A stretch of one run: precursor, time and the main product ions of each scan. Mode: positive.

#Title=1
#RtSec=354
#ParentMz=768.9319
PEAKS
    [116.073,113]
    [169.133,106]
    [183.152,153]
    [199.110,129]
    [200.137,137]
    [209.094,86]
    [211.145,251]
    [215.142,93]
    [217.137,171]
    [227.111,111]
    [228.135,124]
    [229.129,103]
    [229.154,281]
    [230.110,84]
    [245.114,999]
    [246.115,133]
    [310.213,138]
    [326.210,123]
    [337.226,120]
    [342.182,149]
    [344.181,394]
    [427.273,92]
    [455.263,234]
    [456.277,77]
    [461.292,82]
    [472.293,104]
    [486.270,94]
    [537.299,82]
    [555.338,93]
    [556.345,92]
    [583.328,448]
    [584.330,190]
    [585.329,99]
    [639.360,90]
    [682.415,114]
    [710.431,139]

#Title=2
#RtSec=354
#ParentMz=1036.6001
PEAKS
    [197.128,63]
    [199.106,157]
    [209.095,56]
    [227.102,251]
    [229.122,56]
    [229.157,97]
    [230.119,64]
    [245.113,518]
    [246.118,91]
    [247.126,85]
    [308.198,81]
    [314.182,51]
    [342.182,85]
    [344.180,999]
    [345.184,124]
    [383.231,53]
    [409.251,63]
    [455.263,200]
    [472.244,87]
    [472.296,70]
    [473.290,73]
    [537.303,68]
    [583.323,508]
    [584.326,220]
    [585.317,91]
    [638.349,108]
    [639.362,58]
    [682.405,59]
    [827.427,193]
    [828.436,83]
    [829.442,69]
    [926.497,300]
    [927.499,123]
    [928.510,59]
    [1032.612,172]
    [1033.620,94]

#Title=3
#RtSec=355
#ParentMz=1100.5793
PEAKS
    [199.104,25]
    [227.101,78]
    [230.114,41]
    [245.112,33]
    [246.119,21]
    [326.168,21]
    [337.220,52]
    [344.181,199]
    [345.185,38]
    [365.219,91]
    [366.220,24]
    [383.224,25]
    [447.227,25]
    [472.234,25]
    [577.298,32]
    [583.324,66]
    [584.325,35]
    [594.326,70]
    [609.335,96]
    [610.347,23]
    [676.368,24]
    [719.338,59]
    [827.430,21]
    [839.429,52]
    [926.495,84]
    [927.498,20]
    [1055.562,40]
    [1056.556,44]
    [1083.548,999]
    [1084.549,580]
    [1085.557,209]
    [1086.554,36]

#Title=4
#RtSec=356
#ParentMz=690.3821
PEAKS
    [116.071,146]
    [120.078,168]
    [136.075,131]
    [167.112,106]
    [171.077,104]
    [183.110,195]
    [183.153,236]
    [184.113,122]
    [188.134,108]
    [197.131,105]
    [211.143,127]
    [215.092,109]
    [216.144,122]
    [217.131,283]
    [229.155,871]
    [230.163,201]
    [244.130,200]
    [245.119,999]
    [286.149,108]
    [312.210,122]
    [314.179,113]
    [337.232,115]
    [342.196,183]
    [355.168,125]
    [358.222,109]
    [365.212,175]
    [427.269,152]
    [453.232,133]
    [455.282,166]
    [472.295,126]
    [541.307,104]
    [554.340,106]
    [583.320,206]
    [584.334,163]
    [620.312,120]
    [638.357,357]

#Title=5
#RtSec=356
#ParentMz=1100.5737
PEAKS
    [227.103,99]
    [229.152,51]
    [244.133,37]
    [245.122,96]
    [308.199,34]
    [337.227,120]
    [344.185,372]
    [345.180,37]
    [365.218,100]
    [366.216,32]
    [409.248,46]
    [454.227,30]
    [472.240,47]
    [577.298,56]
    [583.318,149]
    [584.323,49]
    [609.330,87]
    [610.357,51]
    [638.362,57]
    [676.365,30]
    [719.344,38]
    [720.336,32]
    [821.417,30]
    [839.431,61]
    [926.488,113]
    [927.508,52]
    [948.489,37]
    [991.045,37]
    [1032.611,36]
    [1033.617,40]
    [1055.542,44]
    [1083.555,999]
    [1084.454,41]
    [1084.560,588]
    [1085.553,213]
    [1086.556,34]

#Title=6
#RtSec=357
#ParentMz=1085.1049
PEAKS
    [197.126,49]
    [199.108,69]
    [227.101,205]
    [229.118,52]
    [229.155,53]
    [245.114,51]
    [247.131,44]
    [308.198,65]
    [337.223,66]
    [342.180,62]
    [344.181,999]
    [345.185,146]
    [365.216,126]
    [409.246,77]
    [454.228,54]
    [455.263,82]
    [472.239,60]
    [496.316,47]
    [537.301,90]
    [577.294,48]
    [583.323,358]
    [584.323,137]
    [609.337,86]
    [638.347,239]
    [639.355,84]
    [719.342,46]
    [848.452,115]
    [849.457,52]
    [926.495,421]
    [927.498,230]
    [928.503,77]
    [933.534,45]
    [1032.604,233]
    [1033.613,110]
    [1055.565,56]
    [1083.549,608]

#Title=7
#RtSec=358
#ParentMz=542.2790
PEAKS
    [127.087,128]
    [136.075,253]
    [146.087,77]
    [155.081,510]
    [183.148,616]
    [184.152,67]
    [185.091,75]
    [211.139,102]
    [213.086,999]
    [214.094,66]
    [217.135,517]
    [229.150,147]
    [240.173,150]
    [245.130,232]
    [246.132,72]
    [252.136,113]
    [261.120,71]
    [280.140,103]
    [284.164,112]
    [312.156,449]
    [337.220,183]
    [338.229,68]
    [365.220,98]
    [367.159,202]
    [368.180,69]
    [376.149,70]
    [381.213,97]
    [399.195,214]
    [437.204,70]
    [447.226,191]
    [448.216,132]
    [466.231,85]
    [469.273,69]
    [475.211,222]
    [476.229,94]
    [512.292,93]

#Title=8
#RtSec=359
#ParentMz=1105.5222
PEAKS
    [229.148,61]
    [230.111,70]
    [230.160,32]
    [245.105,59]
    [250.112,29]
    [266.113,27]
    [274.159,30]
    [294.129,35]
    [326.212,47]
    [338.131,40]
    [344.173,97]
    [345.157,27]
    [360.189,41]
    [383.224,29]
    [583.327,76]
    [645.326,27]
    [648.293,31]
    [661.227,39]
    [670.298,27]
    [701.310,31]
    [719.365,33]
    [771.426,27]
    [865.425,29]
    [926.504,52]
    [927.497,34]
    [941.017,29]
    [992.658,30]
    [1005.692,27]
    [1032.609,39]
    [1084.552,89]
    [1085.554,91]
    [1086.545,36]
    [1087.542,31]
    [1103.548,32]
    [1103.599,29]
    [1105.522,999]

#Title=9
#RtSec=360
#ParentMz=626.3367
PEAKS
    [116.066,117]
    [183.148,472]
    [184.148,71]
    [188.040,134]
    [205.079,25]
    [206.051,165]
    [211.142,410]
    [212.146,63]
    [217.071,48]
    [227.108,26]
    [229.124,26]
    [229.160,103]
    [239.214,33]
    [263.131,34]
    [273.133,759]
    [274.130,139]
    [275.142,31]
    [301.128,473]
    [302.127,66]
    [326.200,88]
    [327.217,26]
    [351.957,25]
    [360.192,30]
    [398.176,193]
    [399.186,32]
    [413.966,30]
    [456.990,25]
    [477.010,43]
    [478.983,39]
    [540.006,56]
    [541.005,101]
    [541.999,55]
    [559.025,47]
    [622.029,52]
    [623.032,999]
    [624.040,308]

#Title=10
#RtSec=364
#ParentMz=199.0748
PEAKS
    [89.035,21]
    [115.052,999]
    [116.054,102]
    [143.047,785]
    [144.049,79]
    [171.042,703]
    [172.046,65]
    [173.054,38]
    [181.064,23]

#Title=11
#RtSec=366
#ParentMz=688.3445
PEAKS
    [116.069,65]
    [171.048,31]
    [183.150,563]
    [184.152,83]
    [199.076,151]
    [211.145,550]
    [212.146,79]
    [229.128,24]
    [229.156,80]
    [230.167,21]
    [250.062,123]
    [251.073,22]
    [268.072,250]
    [269.074,36]
    [326.207,172]
    [327.219,43]
    [335.153,999]
    [336.157,198]
    [337.163,32]
    [363.147,493]
    [364.151,118]
    [460.196,105]
    [461.206,36]
    [573.272,26]
    [574.289,24]

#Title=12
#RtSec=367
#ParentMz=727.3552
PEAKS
    [116.065,66]
    [183.149,407]
    [184.157,22]
    [211.144,459]
    [212.148,67]
    [229.155,38]
    [261.075,39]
    [279.085,21]
    [289.068,41]
    [307.079,77]
    [308.082,24]
    [326.211,249]
    [327.210,80]
    [374.092,25]
    [374.163,999]
    [375.166,354]
    [402.157,539]
    [403.160,119]
    [437.191,52]
    [499.211,66]
    [500.217,51]

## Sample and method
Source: Staphylococcus aureus
MS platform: impact
Run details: strain: D592; medium: CA-MHB; method: positive polarity, MS2; time: 3.00 h
Title: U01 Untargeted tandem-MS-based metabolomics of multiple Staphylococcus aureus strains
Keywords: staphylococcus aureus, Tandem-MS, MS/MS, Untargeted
